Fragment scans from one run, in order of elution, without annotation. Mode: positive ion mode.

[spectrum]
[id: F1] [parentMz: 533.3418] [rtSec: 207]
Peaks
1. 89.059 : 57
2. 133.085 : 63
3. 144.078 : 24
4. 166.091 : 34
5. 177.112 : 53
6. 230.157 : 18
7. 232.131 : 23
8. 233.071 : 18
9. 254.146 : 23
10. 516.809 : 22
11. 524.824 : 43
12. 527.303 : 100
13. 527.807 : 26
14. 531.257 : 21

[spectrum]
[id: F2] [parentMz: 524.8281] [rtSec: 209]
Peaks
1. 87.044 : 22
2. 89.061 : 61
3. 133.088 : 100
4. 144.078 : 19
5. 166.088 : 22
6. 177.113 : 47
7. 186.116 : 18
8. 188.103 : 34
9. 221.139 : 26
10. 265.167 : 21
11. 307.190 : 15
12. 319.054 : 15
13. 516.305 : 22
14. 523.277 : 55

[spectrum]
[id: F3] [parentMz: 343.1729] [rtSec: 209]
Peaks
1. 158.058 : 6
2. 167.044 : 8
3. 167.084 : 9
4. 174.112 : 7
5. 177.094 : 5
6. 198.992 : 8
7. 222.945 : 5
8. 227.098 : 6
9. 265.087 : 9
10. 291.896 : 5
11. 301.080 : 8
12. 314.724 : 9
13. 341.316 : 11
14. 343.168 : 100

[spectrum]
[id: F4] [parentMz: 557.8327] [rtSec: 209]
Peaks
1. 89.061 : 46
2. 133.085 : 68
3. 144.077 : 20
4. 177.114 : 52
5. 221.136 : 32
6. 254.143 : 50
7. 527.309 : 26
8. 546.849 : 37
9. 547.343 : 25
10. 547.840 : 16
11. 549.317 : 100
12. 549.820 : 58
13. 555.354 : 30
14. 557.830 : 78

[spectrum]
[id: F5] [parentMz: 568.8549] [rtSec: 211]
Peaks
1. 80.056 : 14
2. 89.061 : 77
3. 90.064 : 14
4. 133.085 : 55
5. 144.077 : 14
6. 146.093 : 14
7. 155.096 : 20
8. 177.113 : 49
9. 199.127 : 14
10. 210.116 : 21
11. 221.140 : 35
12. 538.279 : 15
13. 567.300 : 100
14. 568.863 : 15

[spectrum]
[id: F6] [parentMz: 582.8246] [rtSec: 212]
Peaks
1. 89.060 : 30
2. 133.085 : 23
3. 166.100 : 10
4. 188.105 : 22
5. 210.116 : 16
6. 232.131 : 10
7. 276.156 : 19
8. 571.333 : 31
9. 571.839 : 12
10. 572.333 : 13
11. 579.832 : 26
12. 580.357 : 25
13. 581.311 : 9
14. 582.824 : 100

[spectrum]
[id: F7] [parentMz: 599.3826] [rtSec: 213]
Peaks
1. 89.060 : 65
2. 124.078 : 28
3. 133.087 : 100
4. 144.076 : 30
5. 177.111 : 92
6. 210.121 : 70
7. 254.143 : 40
8. 298.676 : 27
9. 317.708 : 30
10. 590.868 : 28
11. 591.371 : 58
12. 591.873 : 27
13. 593.344 : 98
14. 599.380 : 48

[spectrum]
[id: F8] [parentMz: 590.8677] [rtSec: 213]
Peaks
1. 89.061 : 100
2. 133.086 : 78
3. 144.080 : 22
4. 177.114 : 55
5. 178.115 : 18
6. 188.103 : 20
7. 210.111 : 16
8. 221.135 : 45
9. 232.124 : 19
10. 243.151 : 46
11. 254.143 : 34
12. 276.161 : 21
13. 589.311 : 91
14. 590.866 : 27

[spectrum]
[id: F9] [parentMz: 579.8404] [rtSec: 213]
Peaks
1. 89.059 : 52
2. 117.086 : 11
3. 133.086 : 100
4. 134.087 : 11
5. 177.111 : 57
6. 195.095 : 11
7. 221.138 : 27
8. 243.152 : 31
9. 265.160 : 21
10. 276.158 : 10
11. 568.852 : 10
12. 571.332 : 17
13. 577.872 : 18
14. 579.844 : 23

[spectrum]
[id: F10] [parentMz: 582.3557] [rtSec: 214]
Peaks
1. 87.042 : 12
2. 89.060 : 100
3. 102.068 : 25
4. 124.080 : 16
5. 133.087 : 100
6. 134.090 : 11
7. 155.102 : 15
8. 164.103 : 17
9. 177.113 : 89
10. 199.128 : 21
11. 221.139 : 44
12. 243.151 : 15
13. 265.164 : 12
14. 309.184 : 13

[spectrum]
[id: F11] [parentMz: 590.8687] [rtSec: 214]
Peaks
1. 89.059 : 64
2. 133.086 : 100
3. 177.114 : 37
4. 188.103 : 30
5. 199.128 : 10
6. 210.112 : 19
7. 221.136 : 45
8. 232.127 : 13
9. 234.233 : 11
10. 265.163 : 12
11. 462.782 : 11
12. 578.820 : 11
13. 589.310 : 55
14. 590.864 : 24

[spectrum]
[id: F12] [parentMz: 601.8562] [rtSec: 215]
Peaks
1. 87.043 : 16
2. 89.061 : 100
3. 131.068 : 15
4. 133.086 : 86
5. 177.113 : 58
6. 221.141 : 35
7. 243.151 : 17
8. 265.165 : 15
9. 276.165 : 16
10. 590.864 : 17
11. 591.365 : 17
12. 593.348 : 27
13. 599.372 : 15
14. 601.859 : 41

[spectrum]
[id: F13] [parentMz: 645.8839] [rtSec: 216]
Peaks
1. 89.058 : 33
2. 133.086 : 41
3. 166.088 : 20
4. 210.119 : 15
5. 232.125 : 14
6. 634.884 : 30
7. 635.899 : 14
8. 637.375 : 31
9. 637.874 : 21
10. 638.378 : 15
11. 643.413 : 36
12. 643.920 : 28
13. 644.017 : 56
14. 645.891 : 100

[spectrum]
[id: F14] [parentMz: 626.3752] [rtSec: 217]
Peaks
1. 89.060 : 10
2. 124.080 : 4
3. 133.088 : 12
4. 177.112 : 11
5. 478.996 : 4
6. 541.009 : 6
7. 622.032 : 9
8. 623.030 : 100
9. 623.872 : 7
10. 624.034 : 31
11. 624.372 : 9
12. 624.875 : 6

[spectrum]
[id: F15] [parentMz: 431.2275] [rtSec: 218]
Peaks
1. 87.045 : 4
2. 89.059 : 17
3. 124.080 : 8
4. 133.085 : 27
5. 146.071 : 5
6. 146.094 : 10
7. 155.102 : 5
8. 164.103 : 5
9. 177.118 : 11
10. 188.102 : 5
11. 232.123 : 6
12. 254.136 : 7
13. 305.142 : 4
14. 431.228 : 100

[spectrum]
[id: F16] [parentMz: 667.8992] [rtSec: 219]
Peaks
1. 89.061 : 33
2. 133.086 : 35
3. 144.078 : 21
4. 166.090 : 23
5. 175.097 : 13
6. 254.139 : 23
7. 622.032 : 12
8. 656.909 : 38
9. 657.416 : 20
10. 659.381 : 34
11. 659.886 : 16
12. 665.420 : 36
13. 665.923 : 39
14. 667.895 : 100

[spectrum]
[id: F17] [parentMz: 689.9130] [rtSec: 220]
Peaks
1. 89.062 : 45
2. 147.120 : 16
3. 177.112 : 40
4. 188.105 : 28
5. 221.136 : 45
6. 315.343 : 17
7. 520.007 : 28
8. 558.982 : 14
9. 678.923 : 21
10. 679.939 : 20
11. 681.398 : 26
12. 687.437 : 88
13. 687.938 : 29
14. 689.907 : 100

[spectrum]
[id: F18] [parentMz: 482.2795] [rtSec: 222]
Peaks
1. 89.061 : 100
2. 107.073 : 16
3. 133.088 : 60
4. 134.089 : 16
5. 144.079 : 20
6. 178.117 : 20
7. 188.103 : 31
8. 207.055 : 15
9. 210.115 : 37
10. 219.075 : 16
11. 228.112 : 15
12. 232.128 : 38
13. 474.204 : 15
14. 476.937 : 18

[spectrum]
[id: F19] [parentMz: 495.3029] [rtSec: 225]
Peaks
1. 89.059 : 71
2. 124.080 : 19
3. 133.088 : 100
4. 144.075 : 25
5. 155.096 : 22
6. 166.088 : 32
7. 177.114 : 39
8. 188.103 : 20
9. 215.123 : 28
10. 221.144 : 30
11. 235.803 : 19
12. 243.153 : 25
13. 265.167 : 18
14. 479.266 : 27

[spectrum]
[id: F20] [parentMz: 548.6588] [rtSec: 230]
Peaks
1. 80.057 : 9
2. 89.061 : 100
3. 124.080 : 23
4. 133.085 : 26
5. 147.097 : 9
6. 155.097 : 14
7. 177.107 : 24
8. 199.125 : 21
9. 212.131 : 10
10. 219.123 : 10
11. 221.144 : 10
12. 222.139 : 9
13. 233.091 : 10
14. 253.070 : 10

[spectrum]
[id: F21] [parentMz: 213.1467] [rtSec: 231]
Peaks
1. 84.960 : 16
2. 89.062 : 6
3. 131.927 : 6
4. 147.117 : 4
5. 150.975 : 5
6. 172.978 : 4
7. 173.108 : 3
8. 175.917 : 6
9. 177.128 : 6
10. 195.122 : 17
11. 196.129 : 5
12. 201.947 : 8
13. 213.147 : 100

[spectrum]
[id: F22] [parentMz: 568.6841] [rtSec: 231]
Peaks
1. 89.061 : 100
2. 133.085 : 63
3. 166.092 : 18
4. 177.111 : 24
5. 185.123 : 16
6. 190.125 : 20
7. 210.116 : 22
8. 221.136 : 14
9. 223.157 : 14
10. 243.147 : 18
11. 279.824 : 25
12. 281.961 : 13
13. 301.846 : 20
14. 494.680 : 13

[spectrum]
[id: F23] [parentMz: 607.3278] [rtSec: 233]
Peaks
1. 132.103 : 5
2. 133.092 : 7
3. 177.115 : 7
4. 188.104 : 10
5. 210.112 : 7
6. 261.161 : 6
7. 293.154 : 8
8. 408.911 : 7
9. 435.014 : 6
10. 504.133 : 6
11. 516.494 : 6
12. 580.688 : 7
13. 604.279 : 7
14. 607.326 : 100

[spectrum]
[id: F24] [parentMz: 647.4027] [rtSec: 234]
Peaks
1. 133.086 : 13
2. 215.127 : 100
3. 216.132 : 14
4. 235.106 : 8
5. 259.150 : 38
6. 303.179 : 14
7. 347.197 : 12
8. 365.244 : 13
9. 391.224 : 8
10. 611.359 : 9
11. 629.379 : 10
12. 630.378 : 13
13. 643.997 : 15
14. 647.406 : 23

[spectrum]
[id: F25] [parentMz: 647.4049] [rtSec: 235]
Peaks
1. 89.060 : 15
2. 152.061 : 10
3. 215.126 : 100
4. 217.135 : 12
5. 259.156 : 19
6. 265.176 : 11
7. 303.178 : 14
8. 307.971 : 11
9. 449.235 : 12
10. 550.431 : 10
11. 611.364 : 27
12. 612.377 : 15
13. 629.376 : 20
14. 644.012 : 28

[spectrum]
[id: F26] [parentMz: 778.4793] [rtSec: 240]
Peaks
1. 89.059 : 17
2. 118.972 : 13
3. 133.103 : 12
4. 215.132 : 36
5. 216.131 : 14
6. 345.038 : 11
7. 392.226 : 11
8. 444.260 : 10
9. 499.221 : 11
10. 545.055 : 10
11. 676.052 : 11
12. 722.952 : 10
13. 743.465 : 14
14. 778.484 : 100

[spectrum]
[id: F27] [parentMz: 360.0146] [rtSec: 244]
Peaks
1. 131.955 : 39
2. 133.086 : 63
3. 156.998 : 44
4. 167.949 : 41
5. 189.939 : 41
6. 215.093 : 49
7. 217.052 : 46
8. 227.019 : 53
9. 277.801 : 54
10. 292.914 : 54
11. 294.877 : 58
12. 313.062 : 51
13. 313.901 : 46
14. 358.284 : 100

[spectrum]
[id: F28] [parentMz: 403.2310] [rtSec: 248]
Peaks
1. 147.085 : 7
2. 158.981 : 6
3. 164.960 : 6
4. 187.047 : 7
5. 195.120 : 6
6. 197.138 : 7
7. 236.118 : 7
8. 320.818 : 9
9. 324.245 : 7
10. 370.240 : 7
11. 377.112 : 7
12. 379.010 : 7
13. 387.253 : 15
14. 403.226 : 100

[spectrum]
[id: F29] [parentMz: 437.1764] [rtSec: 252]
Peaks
1. 83.005 : 11
2. 105.072 : 11
3. 117.094 : 12
4. 166.122 : 12
5. 180.093 : 13
6. 221.118 : 11
7. 235.132 : 16
8. 277.193 : 13
9. 312.902 : 11
10. 317.143 : 13
11. 371.977 : 11
12. 377.160 : 17
13. 400.848 : 10
14. 437.181 : 100

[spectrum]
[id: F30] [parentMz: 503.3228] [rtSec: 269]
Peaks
1. 131.005 : 10
2. 164.058 : 12
3. 183.118 : 10
4. 185.144 : 15
5. 234.956 : 10
6. 241.108 : 11
7. 347.968 : 11
8. 367.019 : 10
9. 369.231 : 13
10. 425.148 : 11
11. 461.931 : 12
12. 483.036 : 11
13. 501.262 : 15
14. 503.317 : 100

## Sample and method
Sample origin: Homo sapiens
Mass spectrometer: maXis impact HD
Preparation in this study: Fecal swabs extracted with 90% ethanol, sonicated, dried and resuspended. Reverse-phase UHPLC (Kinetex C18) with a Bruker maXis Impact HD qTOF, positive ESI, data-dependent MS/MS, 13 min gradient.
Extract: 90% ethanol-water
Method: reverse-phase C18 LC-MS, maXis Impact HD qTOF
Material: stool (fecal swab)
Data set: American Gut Phase 1 - Metabolomics
Accession: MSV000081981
